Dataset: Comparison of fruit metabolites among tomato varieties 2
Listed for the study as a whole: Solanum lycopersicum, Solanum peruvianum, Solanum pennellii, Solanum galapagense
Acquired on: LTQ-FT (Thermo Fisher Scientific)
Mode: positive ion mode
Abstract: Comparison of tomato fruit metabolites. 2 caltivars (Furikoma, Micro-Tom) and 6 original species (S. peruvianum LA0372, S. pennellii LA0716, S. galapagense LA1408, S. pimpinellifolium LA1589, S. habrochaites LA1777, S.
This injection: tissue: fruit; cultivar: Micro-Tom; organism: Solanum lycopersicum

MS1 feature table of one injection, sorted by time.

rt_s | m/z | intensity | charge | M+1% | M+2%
8 | 267.952 | 5.3e4 | - | - | -
8 | 309.005 | 5.2e4 | - | - | -
10 | 415.192 | 4.4e3 | - | - | -
14 | 235.174 | 3.3e3 | - | - | -
16 | 810.381 | 4.5e4 | - | - | -
16 | 308.004 | 3.6e4 | - | - | -
16 | 1114.562 | 1.5e4 | - | - | -
16 | 818.396 | 5.6e3 | - | - | -
17 | 810.938 | 2.9e4 | - | - | -
17 | 1118.727 | 1.3e4 | - | - | -
17 | 1219.563 | 5.2e3 | - | - | -
20 | 821.412 | 1.1e4 | - | - | -
20 | 1123.644 | 5.4e3 | - | - | -
22 | 309.005 | 6.7e4 | - | - | -
22 | 376.042 | 6.4e4 | - | - | -
22 | 265.955 | 5.6e4 | - | - | -
22 | 540.950 | 3.1e4 | - | - | -
22 | 610.304 | 1.5e4 | - | - | -
22 | 570.835 | 9.7e3 | - | - | -
22 | 269.812 | 7.8e3 | - | - | -
22 | 641.276 | 5.4e3 | - | - | -
28 | 1218.568 | 2.1e4 | - | - | -
28 | 1119.731 | 1.1e4 | - | - | -
28 | 1361.765 | 9.0e3 | - | - | -
32 | 558.589 | 9.1e3 | - | - | -
35 | 553.265 | 2.7e4 | - | - | -
35 | 1361.284 | 9.2e3 | - | - | -
35 | 541.285 | 5.8e3 | - | - | -
35 | 310.007 | 4.6e3 | - | - | -
35 | 810.471 | 3.4e3 | - | - | -
37 | 378.036 | 6.9e4 | - | - | -
37 | 265.954 | 5.6e4 | - | - | -
37 | 380.034 | 1.7e4 | - | - | -
38 | 810.438 | 3.0e4 | - | - | -
40 | 553.603 | 1.8e4 | - | - | -
43 | 1080.898 | 9.5e3 | - | - | -
43 | 378.031 | 9.2e3 | - | - | -
43 | 269.812 | 7.5e3 | - | - | -
46 | 1361.774 | 8.9e3 | - | - | -
46 | 215.850 | 6.3e3 | - | - | -
46 | 610.244 | 4.0e3 | - | - | -
46 | 810.974 | 3.7e3 | - | - | -
49 | 265.954 | 5.0e4 | - | - | -
49 | 311.002 | 4.8e4 | - | - | -
49 | 539.620 | 9.0e3 | - | - | -
49 | 812.924 | 7.0e3 | - | - | -
50 | 359.747 | 7.5e3 | - | - | -
50 | 547.939 | 6.4e3 | - | - | -
50 | 267.954 | 5.1e3 | - | - | -
52 | 1139.665 | 9.9e3 | - | - | -
52 | 377.042 | 9.8e3 | - | - | -
52 | 843.458 | 7.4e3 | - | - | -
52 | 540.603 | 6.8e3 | - | - | -
52 | 810.847 | 6.2e3 | - | - | -
52 | 829.368 | 4.3e3 | - | - | -
52 | 1118.686 | 3.9e3 | - | - | -
53 | 265.954 | 5.4e4 | - | - | -
53 | 378.040 | 5.9e3 | - | - | -
53 | 835.417 | 5.4e3 | - | - | -
55 | 609.454 | 3.2e3 | - | - | -
58 | 267.948 | 5.2e3 | - | - | -
59 | 539.627 | 7.3e3 | - | - | -
61 | 578.313 | 6.4e3 | - | - | -
62 | 1140.665 | 9.8e3 | - | - | -
62 | 821.916 | 4.6e3 | - | - | -
65 | 1361.272 | 9.7e3 | - | - | -
65 | 359.742 | 7.4e3 | - | - | -
65 | 811.887 | 5.0e3 | - | - | -
67 | 265.954 | 4.4e4 | - | - | -
70 | 835.420 | 5.9e3 | - | - | -
70 | 571.330 | 5.3e3 | - | - | -
71 | 280.006 | 5.4e3 | - | - | -
73 | 553.933 | 1.2e4 | - | - | -
73 | 359.750 | 6.4e3 | - | - | -
74 | 267.952 | 4.4e4 | 1 | 17 | 36
76 | 609.321 | 3.4e3 | - | - | -
77 | 312.999 | 1.7e4 | - | - | -
77 | 1080.561 | 8.7e3 | - | - | -
77 | 553.253 | 7.7e3 | - | - | -
77 | 641.274 | 5.9e3 | - | - | -
77 | 1217.509 | 4.3e3 | - | - | -
77 | 610.316 | 3.8e3 | - | - | -
79 | 810.885 | 3.1e4 | - | - | -
79 | 810.939 | 2.7e4 | - | - | -
79 | 380.034 | 1.6e4 | - | - | -
79 | 376.034 | 1.1e4 | - | - | -
79 | 819.922 | 6.3e3 | - | - | -
79 | 810.971 | 5.4e3 | - | - | -
80 | 541.283 | 7.4e3 | - | - | -
82 | 265.958 | 3.5e3 | - | - | -
83 | 1361.291 | 6.9e3 | - | - | -
83 | 1139.674 | 6.8e3 | - | - | -
85 | 553.267 | 2.5e4 | - | - | -
85 | 415.450 | 1.4e4 | - | - | -
85 | 540.952 | 7.1e3 | - | - | -
86 | 377.042 | 1.1e4 | - | - | -
86 | 267.948 | 5.7e3 | - | - | -
86 | 810.470 | 4.7e3 | - | - | -
88 | 236.185 | 2.8e4 | - | - | -
88 | 821.913 | 6.5e3 | - | - | -
88 | 312.004 | 3.5e3 | - | - | -
89 | 811.904 | 1.4e4 | - | - | -
89 | 610.316 | 4.0e3 | - | - | -
91 | 269.948 | 1.5e4 | - | - | -
91 | 811.440 | 1.2e4 | - | - | -
91 | 558.588 | 9.5e3 | - | - | -
91 | 378.032 | 9.0e3 | - | - | -
91 | 1123.643 | 5.7e3 | - | - | -
93 | 265.954 | 5.5e4 | - | - | -
93 | 309.005 | 5.3e4 | 1 | 9 | 106
93 | 553.934 | 1.2e4 | - | - | -
93 | 359.745 | 8.2e3 | - | - | -
94 | 539.622 | 1.2e4 | - | - | -
94 | 415.450 | 9.9e3 | - | - | -
96 | 1115.565 | 1.1e4 | - | - | -
96 | 553.588 | 8.5e3 | - | - | -
97 | 553.264 | 3.1e4 | - | - | -
97 | 1218.577 | 1.8e4 | - | - | -
97 | 313.993 | 1.3e4 | - | - | -
97 | 1361.265 | 1.0e4 | 2 | 82 | -
99 | 1119.740 | 1.2e4 | - | - | -
99 | 1219.565 | 9.6e3 | - | - | -
99 | 379.039 | 8.9e3 | - | - | -
99 | 1124.643 | 5.2e3 | - | - | -
99 | 265.957 | 3.4e3 | - | - | -
100 | 280.006 | 4.7e3 | - | - | -
103 | 1118.735 | 1.5e4 | - | - | -
103 | 579.272 | 1.0e4 | - | - | -
103 | 269.808 | 7.8e3 | - | - | -
105 | 539.628 | 7.3e3 | 1 | 45 | -
108 | 1361.284 | 1.0e4 | - | - | -
109 | 266.957 | 4.2e3 | - | - | -
111 | 312.001 | 4.9e3 | - | - | -
112 | 818.898 | 3.9e3 | - | - | -
114 | 540.952 | 9.4e3 | - | - | -
114 | 1218.548 | 4.0e3 | - | - | -
115 | 1123.683 | 2.5e4 | - | - | -
117 | 1080.566 | 7.9e3 | - | - | -
118 | 376.040 | 6.2e4 | - | - | -
118 | 1102.704 | 4.4e4 | - | - | -
118 | 540.613 | 3.6e4 | 3 | 84 | -
118 | 269.949 | 2.3e4 | - | - | -
118 | 415.199 | 2.1e4 | - | - | -
118 | 312.999 | 1.9e4 | - | - | -
118 | 607.267 | 1.6e4 | - | - | -
118 | 558.923 | 1.4e4 | - | - | -
118 | 1361.270 | 1.1e4 | 2 | 98 | -
118 | 379.040 | 1.1e4 | - | - | -
118 | 1102.664 | 1.1e4 | - | - | -
118 | 821.410 | 9.6e3 | 2 | 98 | -
118 | 267.948 | 7.1e3 | - | - | -
118 | 553.587 | 4.5e3 | - | - | -
120 | 810.952 | 1.9e4 | 2 | 54 | -
121 | 376.034 | 1.1e4 | - | - | -
121 | 266.958 | 4.1e3 | - | - | -
123 | 359.743 | 7.4e3 | - | - | -
123 | 215.849 | 6.7e3 | - | - | -
127 | 378.036 | 6.7e4 | - | - | -
127 | 415.450 | 1.1e4 | - | - | -
127 | 812.928 | 7.1e3 | - | - | -
127 | 1217.508 | 4.8e3 | - | - | -
129 | 610.244 | 4.4e3 | - | - | -
132 | 570.818 | 3.9e3 | - | - | -
132 | 380.028 | 2.6e3 | - | - | -
133 | 1080.558 | 9.7e3 | - | - | -
133 | 1125.695 | 7.0e3 | - | - | -
135 | 1219.573 | 8.5e3 | - | - | -
135 | 376.034 | 8.1e3 | - | - | -
135 | 571.331 | 5.9e3 | - | - | -
136 | 309.005 | 6.2e4 | 1 | 8 | -
138 | 415.450 | 1.2e4 | - | - | -
138 | 539.615 | 1.2e4 | - | - | -
138 | 308.009 | 7.2e3 | - | - | -
139 | 265.955 | 4.5e4 | - | - | -
139 | 1495.763 | 6.1e3 | - | - | -
141 | 236.184 | 3.3e4 | - | - | -
141 | 1115.568 | 8.7e3 | - | - | -
141 | 812.406 | 5.5e3 | - | - | -
142 | 380.034 | 1.7e4 | - | - | -
144 | 309.005 | 6.8e4 | - | - | -
144 | 311.002 | 6.3e4 | - | - | -
144 | 553.266 | 3.9e4 | - | - | -
144 | 812.426 | 3.6e4 | - | - | -
144 | 540.614 | 3.4e4 | 3 | 67 | -
144 | 810.937 | 3.3e4 | - | - | -
144 | 311.992 | 2.5e4 | - | - | -
144 | 611.278 | 1.1e4 | - | - | -
144 | 810.847 | 1.1e4 | - | - | -
144 | 377.043 | 1.1e4 | - | - | -
145 | 553.253 | 7.3e3 | - | - | -
145 | 810.470 | 5.2e3 | - | - | -
148 | 1118.734 | 1.7e4 | - | - | -
150 | 378.031 | 9.6e3 | - | - | -
150 | 1123.644 | 7.5e3 | - | - | -
151 | 1139.661 | 1.2e4 | - | - | -
151 | 379.039 | 7.6e3 | - | - | -
154 | 553.264 | 4.6e4 | 3 | 74 | -
154 | 1361.272 | 1.4e4 | - | - | -
154 | 558.588 | 1.1e4 | 3 | 60 | -
154 | 359.743 | 9.1e3 | - | - | -
